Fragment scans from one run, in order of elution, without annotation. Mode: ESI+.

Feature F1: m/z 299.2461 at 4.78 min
BEGIN PEAKS
278.0810;2411
274.9671;3294
265.1763;2648
265.0565;2117
258.2582;2706
257.2445;10000
255.0988;2764
255.0607;2471
250.2434;2352
241.2311;2706
240.2309;5529
239.2294;2411
237.2116;2117
236.1253;2529
233.9653;2999
213.1495;2059
209.8994;2117
192.9549;2588
153.0171;2411
149.0602;3059
107.0840;2529
92.0575;2236
END PEAKS

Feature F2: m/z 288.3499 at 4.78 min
BEGIN PEAKS
286.2892;5734
271.2051;6468
271.1789;4705
269.7292;8676
242.2434;7208
241.2320;6913
240.2297;6763
236.2568;7647
232.1365;4705
229.0844;4705
218.1229;7647
175.0819;5000
165.0146;6324
161.8069;4705
159.0621;7942
154.0922;5000
140.1099;10000
135.0059;6029
119.0844;6029
105.9299;4558
101.9497;7647
97.0806;7353
END PEAKS

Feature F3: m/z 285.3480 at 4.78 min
BEGIN PEAKS
268.2507;2412
266.1494;2001
251.2360;2001
245.1822;2119
241.2463;4764
240.2294;10000
227.2538;2001
222.0404;2590
219.0350;2648
210.1186;1765
184.8921;2119
183.8545;3355
181.0778;530
172.0983;1412
150.9466;2001
135.0892;3119
133.0638;2059
132.9858;1530
120.0440;2530
111.0972;1177
98.9700;2177
97.9945;2472
END PEAKS

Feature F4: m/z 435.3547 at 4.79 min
BEGIN PEAKS
433.2521;10000
433.1829;2870
419.2253;3331
415.2703;3239
415.2175;3796
401.2781;2870
399.2437;3056
391.2444;3056
380.0836;3149
366.2835;3610
365.2749;3981
355.1683;3981
351.1892;3056
315.0462;4629
289.1530;3889
274.8780;3981
247.1335;4164
227.0889;4164
220.0197;3796
185.1113;3517
173.0105;2870
171.1077;3703
END PEAKS

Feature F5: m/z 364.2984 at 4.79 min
BEGIN PEAKS
362.2005;4470
328.1603;3765
327.2237;6235
325.1679;3882
308.1194;4824
307.9413;3882
307.2677;10000
303.1169;4353
302.1476;3882
269.0237;4587
263.1194;6235
262.7193;3647
253.0751;6353
246.1897;6235
242.2279;5649
239.0976;6587
223.0824;3765
211.0773;4119
185.0815;4707
167.0762;4707
159.1199;5527
125.0954;4587
END PEAKS

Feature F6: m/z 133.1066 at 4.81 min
BEGIN PEAKS
131.0605;4339
131.0241;3679
118.0529;10000
117.9600;3584
114.1074;3396
105.1305;3113
93.0587;3018
END PEAKS

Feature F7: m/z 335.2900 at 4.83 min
BEGIN PEAKS
333.2046;5924
333.1755;6297
320.1813;9259
317.2114;7219
295.1836;5741
294.0803;7405
290.8880;8519
288.1657;6478
277.1624;5370
273.9187;9259
251.1728;5184
249.9129;8146
241.9832;10000
217.1951;5554
216.0617;5924
215.0887;8700
193.0184;9259
187.9814;4630
177.0834;6665
170.0161;8519
147.0794;6297
102.9708;6665
END PEAKS

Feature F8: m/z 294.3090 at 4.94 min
BEGIN PEAKS
283.1544;5409
280.2619;3277
276.2190;3277
275.2178;3689
275.1250;3524
255.9480;2786
255.2672;1803
235.0317;3115
232.0030;3034
231.0553;2868
213.9258;1639
201.0345;3034
181.1206;2294
179.0750;2704
160.1296;10000
158.9918;3524
158.9617;4098
142.1221;3852
125.1354;4017
123.0428;3933
117.9968;3034
91.0635;3443
END PEAKS

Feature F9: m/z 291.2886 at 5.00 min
BEGIN PEAKS
289.3626;1428
289.2981;3254
289.1020;3174
284.9653;3413
273.2225;10000
260.8388;4761
253.2141;3650
250.7534;3889
249.1458;1587
247.0019;1984
231.1460;3889
227.9712;4443
219.1703;3174
216.9722;2460
207.0032;1111
179.1068;2380
162.8945;2380
160.1329;2380
144.1068;2620
140.1051;2937
129.0499;3015
127.9828;3650
END PEAKS

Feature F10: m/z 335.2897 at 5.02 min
BEGIN PEAKS
333.2019;7638
333.1593;8911
333.1171;8369
324.1026;6549
317.1775;8001
300.1926;6549
292.9141;6365
288.1823;8732
279.1568;6728
276.1295;10000
275.1350;9095
274.9502;9274
273.1450;8001
263.0061;6549
261.0412;6728
250.8195;6728
231.0158;6002
208.1528;8001
198.1723;9274
145.1070;6549
113.9084;8001
91.0577;9095
END PEAKS

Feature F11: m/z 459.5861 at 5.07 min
BEGIN PEAKS
457.2824;1116
457.1948;894
440.3083;794
436.9449;670
433.1637;620
370.1974;968
365.9482;968
360.1584;968
333.1973;695
331.1482;819
325.2539;645
289.2646;992
286.9644;769
277.9315;645
232.2551;1042
231.2483;1812
230.2470;10000
227.0678;869
199.0615;1315
184.1541;1017
161.8955;992
142.9697;695
END PEAKS

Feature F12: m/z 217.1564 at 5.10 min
BEGIN PEAKS
215.0887;4341
213.7919;5095
191.0082;9249
158.9215;9438
132.8779;10000
117.9060;6984
115.0668;9249
END PEAKS

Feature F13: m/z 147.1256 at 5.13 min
BEGIN PEAKS
147.1251;10000
144.9823;5156
135.8997;2968
133.9628;5937
132.0680;9532
131.9618;5937
130.0077;6561
129.1176;9688
123.9649;6874
121.0663;7033
111.1054;9063
104.0132;4844
END PEAKS

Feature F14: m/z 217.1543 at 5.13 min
BEGIN PEAKS
215.2604;8752
215.1816;2083
215.1407;7709
215.0853;7919
215.0474;8333
199.1228;7085
193.0097;4167
178.9707;7709
174.9893;8752
155.9624;2293
154.9873;8543
107.0363;7295
93.9185;10000
82.1063;6462
END PEAKS

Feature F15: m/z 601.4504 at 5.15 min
BEGIN PEAKS
599.7949;9297
587.2628;10000
560.8931;7368
539.3171;7192
534.6919;7720
510.1820;5615
493.3156;6665
486.9057;6143
486.2429;5615
434.1407;6489
409.1483;7017
399.2307;6143
391.1489;7017
366.1568;6143
363.1169;8599
361.2309;5967
329.1804;6143
309.1114;7896
279.2362;7544
259.1665;7720
206.1276;7368
183.0589;5615
END PEAKS

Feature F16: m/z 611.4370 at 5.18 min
BEGIN PEAKS
609.3201;9473
592.2693;6665
577.3419;6665
572.9180;8071
537.7192;6665
520.3226;7544
478.0064;7192
445.2355;7017
440.9629;7720
351.2653;8945
315.1971;7192
313.1056;8071
302.9670;8418
300.9269;9121
249.1484;9297
243.9429;7720
197.0810;7720
195.9902;8594
175.0576;6841
170.9328;7368
165.0908;10000
157.0902;7192
END PEAKS

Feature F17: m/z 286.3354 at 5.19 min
BEGIN PEAKS
284.2866;1594
269.2617;1724
268.2610;10000
261.1918;2457
260.7354;2112
240.2337;1293
227.0732;1982
225.1462;560
215.1874;1594
210.9986;1509
202.0538;2457
188.0190;1681
172.0064;2198
153.9732;1552
END PEAKS

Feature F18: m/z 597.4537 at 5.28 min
BEGIN PEAKS
595.3494;10000
564.3197;5083
533.3030;6779
516.0825;5590
474.5538;7456
455.1959;7964
438.8593;7286
413.2237;6101
396.2144;6609
320.9394;7456
314.9817;5590
282.0430;7964
266.0999;5254
263.9424;8471
252.8148;7116
232.1570;7623
222.1346;7116
205.1260;7286
199.0947;6779
191.0600;7964
143.0740;5590
125.0928;7797
END PEAKS

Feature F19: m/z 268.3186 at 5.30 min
BEGIN PEAKS
266.2425;5836
261.0052;7833
251.2350;6668
250.2519;6335
239.2537;5336
230.0333;8003
209.1583;6501
207.2661;10000
189.9201;6002
187.9289;2334
186.1762;4334
156.9654;6169
140.0482;7337
85.8644;9001
END PEAKS

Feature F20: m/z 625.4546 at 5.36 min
BEGIN PEAKS
622.4080;8247
611.8340;4432
592.0081;5258
584.2000;5669
528.9099;4534
485.5280;5050
437.2076;4019
434.1989;4226
367.1095;4019
353.1901;4947
340.2661;4947
338.1221;5669
337.2408;10000
337.1970;4742
318.1542;4329
310.2390;8553
303.1404;4637
223.1026;5358
212.0783;4019
151.0709;4742
142.0145;4432
139.1127;4019
END PEAKS

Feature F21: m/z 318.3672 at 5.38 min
BEGIN PEAKS
316.3195;10000
316.2331;3333
312.7785;2128
303.2133;2836
301.2932;1986
300.2882;7306
289.8838;1135
284.2935;4256
283.2544;993
282.2785;5602
282.2547;2412
282.2492;3899
280.9549;2341
257.2386;2978
245.1007;2270
196.0266;993
171.0995;2270
161.0532;3120
157.1751;425
135.1190;3262
105.9255;3049
END PEAKS

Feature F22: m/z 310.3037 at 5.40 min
BEGIN PEAKS
292.2025;4930
292.0426;2112
284.1460;5354
282.1502;7886
268.2614;5773
253.1347;4790
249.1404;7747
243.1326;4507
227.1754;5354
157.1252;10000
153.0980;5493
119.0864;5354
101.9133;2959
END PEAKS

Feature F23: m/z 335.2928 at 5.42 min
BEGIN PEAKS
335.2959;5645
333.1800;7096
333.1349;1613
331.3467;2904
321.3105;5325
319.2342;5482
292.1412;7259
290.3142;5807
282.3307;8066
279.2230;5325
278.9936;7421
253.2518;6127
249.9942;7259
249.1454;4355
245.1692;7096
234.0865;7259
233.1467;5645
217.1009;5969
175.1973;10000
151.1150;6934
99.0787;2581
END PEAKS

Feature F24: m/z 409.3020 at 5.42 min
BEGIN PEAKS
407.2322;8726
407.1343;8546
398.2335;6181
395.2805;5817
367.8458;7999
366.2293;10000
351.2034;6544
347.9441;5817
326.9135;7819
304.9934;6181
301.1205;8726
267.1301;8912
263.8229;7819
224.8956;8726
193.0789;6001
179.1093;7999
173.0756;6181
164.8507;5637
161.0178;6911
157.1052;6731
135.0033;6001
121.0662;7458
END PEAKS

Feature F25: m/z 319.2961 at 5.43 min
BEGIN PEAKS
317.3219;10000
317.1293;5184
317.0797;2222
316.0034;4567
303.2340;3703
279.2263;4813
277.0128;1975
264.2918;5802
261.2049;4567
242.0849;4567
113.0963;5555
END PEAKS

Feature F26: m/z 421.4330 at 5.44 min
BEGIN PEAKS
419.7788;698
407.2790;891
403.2849;698
403.2570;682
390.1620;786
377.2406;682
363.1600;1290
350.3202;682
319.2810;1410
318.2778;10000
300.9963;727
281.0616;757
268.9644;742
217.2153;668
208.9602;682
169.0132;682
131.0968;786
127.1085;668
112.9906;668
93.0739;668
90.9514;653
85.0827;668
END PEAKS

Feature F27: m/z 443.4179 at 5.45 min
BEGIN PEAKS
441.2393;5762
441.1724;6439
432.8069;5762
423.2393;7116
411.2242;7286
406.2266;7455
398.1860;8138
398.1344;5085
389.1014;6101
376.9739;5593
374.1510;8984
369.2212;7455
358.9127;5254
353.2090;7455
338.9058;8645
255.9221;5085
248.0098;8138
229.1563;8307
175.1079;4915
145.1021;5762
137.0923;10000
115.0773;5762
END PEAKS

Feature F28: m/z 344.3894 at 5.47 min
BEGIN PEAKS
342.1151;2050
326.3032;4409
325.2247;2361
310.3012;2671
309.2895;4534
308.2924;10000
305.1673;2795
302.1055;2920
291.2610;2112
279.1965;2050
278.2818;3975
276.2649;2174
273.1974;1615
270.1667;2299
243.1637;2484
240.2378;2174
225.2420;3044
221.2282;3167
207.8857;3044
185.2301;2050
150.0894;3044
113.0371;3230
END PEAKS

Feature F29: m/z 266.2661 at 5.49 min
BEGIN PEAKS
264.1496;6941
248.7781;8780
233.1437;7350
160.9875;10000
149.0283;8576
146.8090;9591
105.0732;8372
END PEAKS

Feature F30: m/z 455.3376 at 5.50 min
BEGIN PEAKS
453.2667;6491
453.2289;7192
452.2589;5790
448.0916;5964
439.3047;7545
428.2279;6143
417.1735;7371
412.2376;7371
393.0602;7898
375.1833;6844
363.4016;9652
344.9810;5790
282.1001;6665
266.2105;5790
261.2243;6844
249.1549;6143
227.1274;10000
215.8917;7719
215.0563;7898
214.0856;9652
208.9487;6665
124.9972;6844
END PEAKS

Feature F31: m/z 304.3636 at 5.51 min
BEGIN PEAKS
302.2681;3136
287.0077;7059
267.0879;6077
267.0326;8432
261.1310;10000
246.1861;7059
244.0923;7254
243.1388;9018
236.1004;7450
235.0954;6468
222.9809;5293
212.2378;2352
184.9648;6669
136.1224;8823
107.9649;5686
96.9608;7645
END PEAKS

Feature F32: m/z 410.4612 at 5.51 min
BEGIN PEAKS
408.2755;5514
408.2273;6033
405.9548;4310
399.7003;6204
393.3483;6551
374.2279;6894
371.2334;6894
369.0758;4824
351.2333;5343
345.1880;5343
332.1261;8963
291.2202;8620
277.7719;6722
271.1652;7584
268.1133;5514
253.0714;7584
202.9120;10000
161.1315;6204
135.0010;6033
134.0179;7412
128.1043;7065
121.1079;8792
END PEAKS

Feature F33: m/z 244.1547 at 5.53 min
BEGIN PEAKS
242.2801;5738
240.0366;2131
225.1733;6063
221.0950;6720
204.9894;6888
185.1407;10000
183.1506;6231
180.9061;5409
176.0492;8035
156.1838;5245
146.0866;983
145.0877;9014
END PEAKS

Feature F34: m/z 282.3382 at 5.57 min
BEGIN PEAKS
265.1721;5900
264.2784;5081
258.0366;8522
256.9254;5900
252.2738;6394
251.0521;5900
209.0461;6556
197.1507;6722
191.1781;5572
190.0270;10000
177.9072;5572
163.1532;6228
160.9418;5081
103.0876;5411
94.1306;6556
END PEAKS

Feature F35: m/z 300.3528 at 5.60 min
BEGIN PEAKS
289.1180;1393
283.2784;2964
283.1333;714
283.0429;1214
282.8789;1322
282.3403;2142
282.2763;10000
265.2579;928
261.1498;1714
258.2468;1893
257.2441;893
254.2689;1750
252.2641;1285
241.2122;1179
179.0930;1285
121.0945;1750
END PEAKS

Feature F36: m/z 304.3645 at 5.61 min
BEGIN PEAKS
304.3666;6910
259.2430;4909
242.9397;7999
213.2328;4362
212.2406;7818
212.0083;4544
183.8807;10000
164.0338;7999
136.1119;8362
125.1371;7455
91.0574;8906
END PEAKS

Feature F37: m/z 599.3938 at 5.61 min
BEGIN PEAKS
593.2714;3305
577.7620;3305
558.0963;3654
543.3071;3480
528.3323;3219
506.4439;3827
501.3070;3741
440.7242;3219
438.2587;3131
431.0710;3045
387.9002;2958
362.2598;3045
329.1349;3394
313.1286;6526
312.1353;3915
311.1220;10000
297.1618;4437
295.1892;3305
289.1382;3394
273.9472;3654
238.9335;3827
142.9382;3827
END PEAKS

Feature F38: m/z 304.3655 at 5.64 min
BEGIN PEAKS
301.9183;3638
285.2704;3067
228.8668;3183
213.2475;3978
212.2299;10000
154.9376;5115
136.1116;6022
91.0518;4093
END PEAKS

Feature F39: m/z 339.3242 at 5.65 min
BEGIN PEAKS
337.2031;1804
337.1491;2113
337.1076;10000
336.7437;1340
336.0247;928
335.8307;1495
335.6636;1340
326.0034;1700
323.1175;1547
320.2159;1753
320.1910;1700
305.1203;2010
303.1609;1700
282.1699;2886
279.2160;1031
252.1159;2166
249.1451;1598
END PEAKS

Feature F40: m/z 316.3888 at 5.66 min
BEGIN PEAKS
314.3041;10000
314.2229;3763
314.1700;3529
299.2999;4115
296.2985;4000
277.1552;4000
255.2380;4234
255.0314;4586
245.0756;4470
230.1030;3645
227.0583;4704
211.2213;6466
209.9940;3763
209.9046;4470
207.0314;6353
198.0908;4470
191.0326;3645
149.0768;4470
147.1177;6116
137.0992;4939
106.0402;4704
86.8631;3881
END PEAKS

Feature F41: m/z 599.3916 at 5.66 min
BEGIN PEAKS
599.3953;5528
597.4335;5134
597.3314;10000
584.3730;4343
583.3296;4343
580.7851;4211
483.1761;5921
431.1977;4871
431.0752;5657
403.1288;4871
397.2174;4079
384.2333;6315
339.2683;4475
337.2712;5528
313.1304;6315
311.1280;6579
301.1204;5792
223.0580;5134
192.1647;5921
149.0549;5393
142.9384;9343
116.1577;7500
END PEAKS

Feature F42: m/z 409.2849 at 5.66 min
BEGIN PEAKS
407.2316;6923
407.1320;5691
388.1204;7692
387.6971;5844
384.1631;4462
371.1774;4615
362.8894;7692
355.2124;5231
352.1922;7073
347.9997;6460
343.1426;5538
323.1321;6304
289.2166;5538
287.2672;5385
285.1429;5998
266.1617;10000
258.0370;5691
213.0415;4615
199.1172;7692
160.9723;5998
124.1177;7073
122.0997;7536
END PEAKS

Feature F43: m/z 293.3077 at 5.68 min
BEGIN PEAKS
291.1249;3131
282.8892;1616
277.1882;2121
276.9331;3433
275.2039;2927
273.2169;2726
249.1766;3736
219.1639;4141
199.1087;3231
188.0763;4141
161.1364;3938
160.1322;10000
158.1144;2927
142.1259;4443
141.9338;3535
134.9893;5251
117.9597;4040
114.9918;4543
93.0296;2927
END PEAKS

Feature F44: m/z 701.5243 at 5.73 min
BEGIN PEAKS
652.9825;6365
622.0491;6909
614.6859;6002
602.3500;7997
582.5500;6545
539.3195;6545
526.7553;5818
478.2449;10000
452.1899;7997
437.2301;7637
428.1938;6002
395.1015;8185
355.9959;6729
338.3116;7997
311.2170;7817
296.9045;5818
282.9054;7273
261.2171;7273
163.8655;6729
156.8705;6909
142.9381;6729
117.0708;8725
END PEAKS

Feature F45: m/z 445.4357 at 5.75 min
BEGIN PEAKS
429.2357;8946
415.7343;10000
415.2272;9477
403.1395;6315
387.3354;5614
382.0741;7017
362.1002;5262
360.1489;6141
356.2170;6141
355.2112;5440
342.2698;8249
339.1902;5440
320.2954;5440
318.1957;3508
307.9884;8597
298.8446;5262
283.1562;5087
282.2762;6490
126.0512;9121
108.0409;6842
104.9281;4386
99.0466;7544
END PEAKS

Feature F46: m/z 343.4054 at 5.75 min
BEGIN PEAKS
341.2494;3561
341.1575;2955
333.3081;3182
326.3128;3561
310.2205;2652
309.0719;2955
306.1367;2577
305.1001;2577
283.2849;4017
282.2776;10000
273.0517;2728
259.7555;4017
255.2251;2652
228.7910;2577
198.8611;4092
195.0797;3106
192.2330;2955
191.0374;3561
163.0817;2577
123.1150;3031
116.1102;3335
88.0949;2803
END PEAKS

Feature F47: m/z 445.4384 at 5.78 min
BEGIN PEAKS
443.2589;5162
406.4707;8391
400.9610;1936
400.8734;9030
384.1971;5000
379.2788;6128
362.2518;1452
358.9265;5646
347.1602;4515
342.2796;5646
339.9861;8229
337.1484;10000
326.3022;7744
320.2971;1936
294.9086;5323
287.1618;7098
273.1833;8707
233.2158;5000
225.8957;4838
184.9425;5162
179.1100;7098
146.0620;7582
END PEAKS

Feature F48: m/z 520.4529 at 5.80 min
BEGIN PEAKS
518.2762;5557
517.3117;5138
504.3513;6391
502.3332;6110
486.8034;6248
471.1170;5972
463.3530;4722
461.1112;5694
444.0219;5557
413.2713;5694
386.0639;5694
381.2113;7917
335.1783;5557
326.1358;4859
265.1231;7780
184.0700;7636
174.9151;4584
163.0183;5416
136.0036;4722
125.0045;10000
110.9520;4584
98.9853;6529
END PEAKS

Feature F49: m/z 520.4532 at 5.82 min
BEGIN PEAKS
517.3456;5351
503.3159;5634
501.3776;6902
498.1523;6197
483.2708;6055
482.2870;5071
479.2023;8166
394.2037;5492
353.0019;6197
295.2059;7323
287.2292;5914
275.9101;7748
210.1145;7465
193.0312;5209
184.0726;5914
184.0532;9292
178.1220;5914
155.8973;8307
136.9310;6339
124.0463;5914
106.1054;6055
104.1103;10000
END PEAKS

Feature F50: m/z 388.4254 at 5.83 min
BEGIN PEAKS
370.9578;3332
361.1428;6399
358.7568;2533
353.2749;5065
347.9911;5200
347.1268;4666
345.1719;5465
345.0721;5330
308.8551;6264
307.3601;3332
301.0780;6798
293.2262;6399
270.2336;3464
269.2477;10000
264.1680;5599
261.1525;5599
241.0696;6129
237.1188;6129
209.9212;1999
185.1157;6929
135.1115;6129
113.9610;4800
END PEAKS

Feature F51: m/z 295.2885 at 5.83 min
BEGIN PEAKS
293.2421;10000
293.1683;1578
277.2106;2057
276.2308;861
275.1437;2871
257.2418;1244
239.2286;1866
220.1129;1436
211.1715;2057
206.9306;1627
200.0556;718
199.1026;1722
160.1323;3589
141.1876;1148
138.1142;2106
135.0028;1627
103.0955;1722
END PEAKS

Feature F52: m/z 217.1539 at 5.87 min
BEGIN PEAKS
215.2482;5093
215.1606;5658
215.1256;10000
214.9914;4715
128.9837;8487
END PEAKS

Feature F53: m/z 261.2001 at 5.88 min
BEGIN PEAKS
259.2801;7401
259.0698;7401
222.0303;9801
221.0825;4401
221.0381;8201
220.9316;6402
213.8957;7202
178.9144;6402
135.0515;10000
END PEAKS

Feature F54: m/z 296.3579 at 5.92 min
BEGIN PEAKS
294.2119;6628
257.2569;10000
235.0581;1566
229.9605;4577
228.1354;4817
219.1546;5301
181.1545;5904
171.1172;4817
161.1360;9757
160.1297;4577
150.9702;3734
147.0666;3253
END PEAKS

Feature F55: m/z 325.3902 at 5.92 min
BEGIN PEAKS
323.7253;1490
323.3065;8191
323.1678;2448
322.8058;3405
294.2905;2979
288.2893;1597
286.2824;2873
286.0165;4789
285.2790;10000
266.8724;851
265.2462;5000
225.1875;3298
220.9464;3830
211.1803;5321
210.8883;5747
208.2122;6172
184.0155;4363
183.1500;3405
135.0029;4574
133.8585;3619
95.0207;3723
END PEAKS

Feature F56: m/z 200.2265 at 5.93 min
BEGIN PEAKS
184.1019;3975
182.9561;2566
180.9912;4489
168.1342;2692
159.0287;2950
157.9965;6412
142.1185;10000
128.1049;5131
114.0949;5516
76.8714;4746
END PEAKS

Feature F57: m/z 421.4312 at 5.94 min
BEGIN PEAKS
419.2842;5481
383.2422;5966
383.0941;5807
377.3475;7416
367.6539;5322
363.3245;6287
350.8742;6451
341.2422;7257
336.7394;5481
323.6573;5322
320.2852;5644
319.2973;5481
314.2750;6772
311.2098;8064
297.2937;7738
296.2899;5481
237.9899;5644
214.9243;9515
213.0380;7579
176.0829;6451
167.0008;8064
125.0925;10000
END PEAKS

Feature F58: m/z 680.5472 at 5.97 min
BEGIN PEAKS
678.4114;10000
677.4091;8418
677.3544;7146
676.9401;7146
644.0530;8896
633.8821;6668
618.7477;7940
613.9901;6985
562.8492;8731
561.1038;6511
467.1345;6829
464.3001;6351
439.2419;8254
421.3322;6829
395.8017;6829
389.1197;7463
359.0246;9052
309.1491;6511
288.9248;6985
270.9776;6985
262.9792;7146
126.9802;7463
END PEAKS

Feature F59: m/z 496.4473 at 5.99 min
BEGIN PEAKS
494.7738;3704
478.3250;10000
476.2838;4221
437.2547;3184
420.8054;3556
418.3067;3110
416.1159;3852
397.0219;3110
357.9620;3556
313.3478;2740
311.2308;3556
293.1377;3332
286.9393;3408
277.2206;4591
274.9986;2962
238.0052;2814
202.9878;4591
191.1063;2666
184.0732;9852
181.0714;3332
124.9955;5628
104.1099;5702
END PEAKS

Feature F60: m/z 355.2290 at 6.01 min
BEGIN PEAKS
353.2303;6731
353.1218;6003
331.1935;6911
326.8730;9096
313.2951;8368
313.1749;7275
296.2909;7460
296.1745;6547
293.9833;5823
293.1241;9096
285.1019;7275
283.1162;7095
269.2508;9460
261.7286;6547
250.1571;10000
249.8079;7095
245.2215;7095
175.1494;6911
160.0391;6731
146.9484;6547
142.9381;5823
133.9414;7460
END PEAKS

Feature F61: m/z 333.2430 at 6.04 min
BEGIN PEAKS
331.1936;731
331.1038;1295
327.7046;532
315.1187;764
306.1021;1362
254.2170;3921
253.2118;10000
239.2503;1561
231.1631;1528
217.1208;1130
200.9010;1462
192.1145;1130
108.1072;1860
79.0588;1927
END PEAKS

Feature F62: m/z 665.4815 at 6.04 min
BEGIN PEAKS
663.3744;2111
651.8437;3333
615.3666;2056
606.1457;2056
549.3440;2222
479.2722;2278
478.2621;2722
477.7661;2167
477.2791;2056
464.3130;2444
435.1809;2556
429.6855;2222
420.2872;2500
413.2551;1945
377.2393;2167
356.1526;3501
355.2152;2666
355.1512;10000
355.0577;2056
337.2289;2612
334.9634;2056
142.9409;2722
END PEAKS

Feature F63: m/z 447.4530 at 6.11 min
BEGIN PEAKS
445.3153;10000
445.2095;2365
437.3170;2635
431.3579;2569
427.7985;2569
391.3605;2297
389.3554;2297
381.2970;3107
367.0921;3445
348.7083;2500
345.2979;3514
331.2083;2297
330.1118;2095
323.3138;2906
322.3056;4662
320.8318;2297
305.2881;2500
267.1652;2838
244.8228;3041
227.0548;2431
171.1095;2162
135.0076;2635
END PEAKS

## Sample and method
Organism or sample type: Homo sapiens
Mass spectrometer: maXis
Study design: Skin swabs from many body sites of two healthy volunteers were analysed by LC-MS/MS to map the molecular composition of the skin surface in 3D. Beauty products used by the subjects and blanks are also included.
This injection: material: skin swab; extract: ethanol-water (1:1); method: electrospray ionization (positive), C18 reverse phase, maXis Impact; clinical group: healthy
Project: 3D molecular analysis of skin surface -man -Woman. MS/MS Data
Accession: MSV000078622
